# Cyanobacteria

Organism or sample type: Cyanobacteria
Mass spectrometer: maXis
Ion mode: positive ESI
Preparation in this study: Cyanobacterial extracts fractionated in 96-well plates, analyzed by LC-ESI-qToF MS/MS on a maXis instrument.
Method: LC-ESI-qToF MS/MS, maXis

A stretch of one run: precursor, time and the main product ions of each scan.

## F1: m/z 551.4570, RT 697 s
strong (>30%): 127.075 145.960 180.097 210.108 230.108 416.938 427.256 454.183 467.258 481.258 483.359 516.413 548.844 549.355

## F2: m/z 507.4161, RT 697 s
strong (>30%): 218.082 276.148 281.180 282.315 437.233 438.242 441.292 442.293 459.222 460.280 469.338 504.505 505.403 505.515

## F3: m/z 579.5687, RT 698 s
strong (>30%): 122.098 151.118 265.963 282.317 284.291 334.125 338.383 478.358 483.216 509.358 520.600 536.573 571.868 577.526

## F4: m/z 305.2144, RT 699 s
strong (>30%): 303.103 303.137
medium (5-30%): 145.123 169.054 259.209 260.881 303.191 303.271 305.213

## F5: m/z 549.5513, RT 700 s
strong (>30%): 119.085 173.080 199.170 481.265 492.542 503.244 508.544 519.830
medium (5-30%): 183.098 226.948 227.131 486.361 519.439 546.526

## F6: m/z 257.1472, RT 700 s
strong (>30%): 175.832 189.083 197.101 238.055

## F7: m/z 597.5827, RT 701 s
strong (>30%): 595.384
medium (5-30%): 155.060 160.922 226.952 266.971 294.941 362.924 397.066 430.913 462.868 561.446 594.484 594.906 595.663

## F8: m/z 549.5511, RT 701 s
strong (>30%): 199.166 312.324 481.260 482.267 508.553 547.443
medium (5-30%): 158.964 226.951 233.149 263.235 270.323 321.305 349.322 419.409

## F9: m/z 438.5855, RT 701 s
strong (>30%): 134.017 135.010 221.045 221.910 226.954 265.972 284.288 288.224 304.972 338.683 362.945 371.162 411.734 422.417

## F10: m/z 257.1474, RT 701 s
strong (>30%): 139.998 177.079

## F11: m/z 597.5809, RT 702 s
strong (>30%): 226.951 595.380
medium (5-30%): 115.082 256.968 294.937 294.989 362.925 430.907 522.559 547.643 594.617 594.657 595.503 595.847

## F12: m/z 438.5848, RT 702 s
strong (>30%): 150.022 214.254 242.278 284.287 286.298 300.962 304.984 313.327 371.180 371.233 377.357 382.220 436.233 436.332

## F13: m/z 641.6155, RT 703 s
strong (>30%): 639.406
medium (5-30%): 121.104 122.100 226.952 231.043 232.099 283.273 363.146 399.027 430.911 595.590 620.717 635.884 639.578

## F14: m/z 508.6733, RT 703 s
strong (>30%): 158.969 226.952 254.281 269.300 303.165 307.930 318.281 331.167 371.161 389.297 441.265 441.291 441.773 506.563

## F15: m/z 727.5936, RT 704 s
strong (>30%): 90.982 145.003 209.034 219.174 226.949 252.877 320.862 362.920 685.430 686.432 724.258 725.426 725.483 727.599

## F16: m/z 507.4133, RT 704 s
strong (>30%): 201.954 254.280 256.262 304.975 437.239 441.291 459.209 460.217 469.355 477.281 492.537 504.271 504.520 505.316

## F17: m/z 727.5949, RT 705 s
strong (>30%): 163.146 190.910 220.076 242.927 311.254 349.182 362.942 430.915 592.825 657.373 685.436 686.438 725.447 725.496

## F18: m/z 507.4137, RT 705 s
strong (>30%): 122.100 254.131 258.282 268.299 282.316 304.973 368.956 375.189 437.237 441.295 442.320 469.332 504.507 505.316

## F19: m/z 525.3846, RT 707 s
strong (>30%): 226.949 268.294 282.317 522.566 523.273 523.566
medium (5-30%): 107.967 182.899 184.886 255.237 361.140 441.198 490.295 522.301

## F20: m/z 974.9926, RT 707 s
strong (>30%): 158.962 226.950
medium (5-30%): 227.949 265.959 294.940 362.927 364.924 498.898 566.886 567.888 634.878 702.868 770.849 838.825

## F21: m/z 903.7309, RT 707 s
strong (>30%): 226.951
medium (5-30%): 158.963 243.936 285.102 294.933 362.928 401.940 430.911 469.920 498.900 566.887 634.875 702.866 770.855

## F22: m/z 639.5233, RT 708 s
strong (>30%): 129.994 158.965 226.948 247.205 265.972 303.257 347.361 431.189 436.286 469.975 535.391 569.319 607.861 621.581

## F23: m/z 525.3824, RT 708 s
strong (>30%): 160.001 268.301 276.167 303.223 333.713 361.112 394.449 455.332 456.260 480.537 522.315 522.563 523.271 523.574

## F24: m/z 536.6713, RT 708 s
strong (>30%): 119.092 158.978 254.288 256.259 257.114 265.964 282.307 284.293 469.923 471.849 521.585 533.379 534.563 534.836

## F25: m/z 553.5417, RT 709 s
strong (>30%): 508.552 551.353
medium (5-30%): 226.954 265.960 352.890 369.249 393.197 481.271 550.456 550.585 550.631 550.889 551.620 551.837

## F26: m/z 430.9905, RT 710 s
strong (>30%): 226.951
medium (5-30%): 158.963 218.087 228.956 261.037 297.001 305.114 311.297 362.925 404.479 415.243 416.263 429.257 429.311

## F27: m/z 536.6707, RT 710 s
strong (>30%): 122.114 129.987 240.278 254.136 265.959 266.967 282.314 284.291 355.039 355.215 404.911 503.782 534.329 534.573

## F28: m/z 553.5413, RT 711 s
strong (>30%): 551.354
medium (5-30%): 129.991 169.084 284.302 298.348 465.242 483.357 508.545 513.625 550.618 551.248 551.464 551.620 551.837

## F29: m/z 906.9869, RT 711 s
strong (>30%): 226.951 770.851 903.555 904.572
medium (5-30%): 158.964 265.960 294.941 362.925 430.920 498.900 566.886 634.876 702.866 771.850

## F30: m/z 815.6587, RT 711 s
strong (>30%): 226.954
medium (5-30%): 158.124 159.969 268.964 306.034 362.921 394.897 421.924 430.915 432.920 453.385 475.853 681.146 813.502

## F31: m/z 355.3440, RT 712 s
strong (>30%): 85.868 187.059 216.929 217.079 219.027 234.154 256.191 295.161 300.332 315.226 326.179 352.911 353.178 353.307

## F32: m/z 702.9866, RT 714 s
strong (>30%): 158.963 226.950 362.926 430.915
medium (5-30%): 174.998 429.111 431.912 498.895 525.381 566.896 634.863 700.378 700.499 701.396

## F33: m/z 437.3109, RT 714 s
strong (>30%): 177.108 184.895 226.948 300.966 301.180 321.870 324.804 369.006 434.217 434.289 434.321 435.223 435.284 435.358

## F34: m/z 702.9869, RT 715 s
strong (>30%): 158.963 226.950 362.923 430.916
medium (5-30%): 64.065 202.996 227.953 252.877 431.014 498.902 500.908 566.892 639.411 701.398

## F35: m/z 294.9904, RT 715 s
strong (>30%): 158.964 160.132 226.949 293.242
medium (5-30%): 90.977 156.998 157.085 182.898 184.979 227.959 236.149 237.141 266.146 293.172

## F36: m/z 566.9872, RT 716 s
strong (>30%): 158.964 226.952 294.939 362.928 430.913
medium (5-30%): 163.003 265.959 282.316 349.197 522.556 530.519 563.471 564.597 565.330

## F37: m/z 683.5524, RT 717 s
strong (>30%): 180.067 226.948 243.122 243.949 296.996 447.902 495.316 510.434 597.333 613.345 614.347 615.127 668.977 683.558

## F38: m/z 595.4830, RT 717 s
strong (>30%): 151.150 226.953 251.313 297.112 324.951 362.925 392.941 393.349 464.519 525.290 526.316 554.371 593.461 593.512

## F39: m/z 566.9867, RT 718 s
strong (>30%): 158.964 226.951 362.928 430.912
medium (5-30%): 227.952 265.960 294.940 364.926 522.554 530.530 563.454 564.346 565.327 565.375

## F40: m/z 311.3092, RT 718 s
strong (>30%): 158.989 175.950 176.040 241.153 309.131 309.174 309.245

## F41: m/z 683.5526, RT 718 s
strong (>30%): 129.991 158.965 159.969 239.201 298.094 447.910 492.575 498.933 547.954 613.346 624.565 681.345 681.480 681.577

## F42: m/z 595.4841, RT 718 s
strong (>30%): 156.077 158.965 199.104 217.105 226.951 268.301 362.927 525.292 526.301 592.026 592.505 593.369 593.468 595.481

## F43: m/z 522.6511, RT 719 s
strong (>30%): 107.070 130.161 216.924 226.955 290.093 299.353 441.287 455.314 456.847 485.793 504.397 519.338 520.291 520.591

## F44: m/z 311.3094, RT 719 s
strong (>30%): 107.969 125.102 189.165 243.939 245.119 269.138 269.255 289.073 303.149 309.131 309.174 309.237

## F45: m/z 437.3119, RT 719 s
strong (>30%): 119.089 149.022 184.889 295.192 300.967 301.184 302.210 366.115 368.212 393.342 434.286 435.218 435.302 435.708

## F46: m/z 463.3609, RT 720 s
strong (>30%): 171.062 185.044 198.116 217.079 226.948 227.131 256.955 275.158 294.184 349.142 389.213 393.144 428.239 460.314

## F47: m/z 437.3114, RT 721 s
strong (>30%): 141.130 184.893 251.133 256.102 286.313 302.186 315.157 366.100 434.259 434.289 435.210 435.247 435.371 435.741

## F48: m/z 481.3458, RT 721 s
strong (>30%): 345.977 386.846 398.016 411.244 417.376 441.296 442.286 479.142
medium (5-30%): 180.998 265.971 334.960 377.201 408.473 419.273

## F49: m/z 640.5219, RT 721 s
strong (>30%): 108.088 123.096 129.987 234.934 283.252 300.977 358.208 380.206 388.687 439.249 469.905 567.895 569.318 575.412

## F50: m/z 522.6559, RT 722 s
strong (>30%): 175.036 184.887 226.250 252.883 256.178 268.295 316.103 320.852 357.836 433.153 474.345 519.491 520.479 520.576

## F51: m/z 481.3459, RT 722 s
strong (>30%): 108.082 144.998 168.175 209.037 441.301 442.297 446.300 478.802
medium (5-30%): 188.036 226.945 239.084 328.905 431.419 479.194

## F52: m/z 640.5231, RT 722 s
strong (>30%): 131.165 162.009 177.124 183.098 226.948 235.083 266.968 311.303 364.923 401.942 434.931 508.943 553.307 640.514

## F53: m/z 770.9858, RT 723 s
strong (>30%): 158.964 226.950 362.924 430.914 498.900 566.891 634.874
medium (5-30%): 265.959 294.936 469.921 497.435 635.871 702.865 769.482

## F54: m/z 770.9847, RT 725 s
strong (>30%): 226.951 430.911 498.902 566.886 634.871
medium (5-30%): 158.963 294.935 362.927 499.902 567.881 701.401 702.855 767.594 768.527

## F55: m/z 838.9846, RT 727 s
strong (>30%): 158.963 226.949 566.883 702.863
medium (5-30%): 301.145 362.927 401.931 430.909 430.992 498.891 567.889 584.426 770.851 771.484

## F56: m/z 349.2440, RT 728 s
strong (>30%): 122.095 130.123 142.086 160.140 235.916 288.210 307.274 347.128 347.157 347.251

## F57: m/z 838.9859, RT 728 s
strong (>30%): 226.951 430.912 566.887 702.868
medium (5-30%): 129.995 158.965 215.107 294.933 362.926 388.313 567.882 634.875 770.841 771.482

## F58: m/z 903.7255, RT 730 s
strong (>30%): 158.962 226.952 430.912
medium (5-30%): 349.197 362.928 391.237 401.960 406.962 469.344 498.904 634.874 651.437 666.813 770.864

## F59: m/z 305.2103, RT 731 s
strong (>30%): 303.102 303.140
medium (5-30%): 119.013 149.019 183.213 184.209 218.103 236.171 259.107

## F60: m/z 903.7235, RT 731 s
strong (>30%): 226.952 362.930
medium (5-30%): 158.966 175.957 430.925 494.569 498.902 515.888 566.887 634.881 702.887 770.856 900.688 901.542
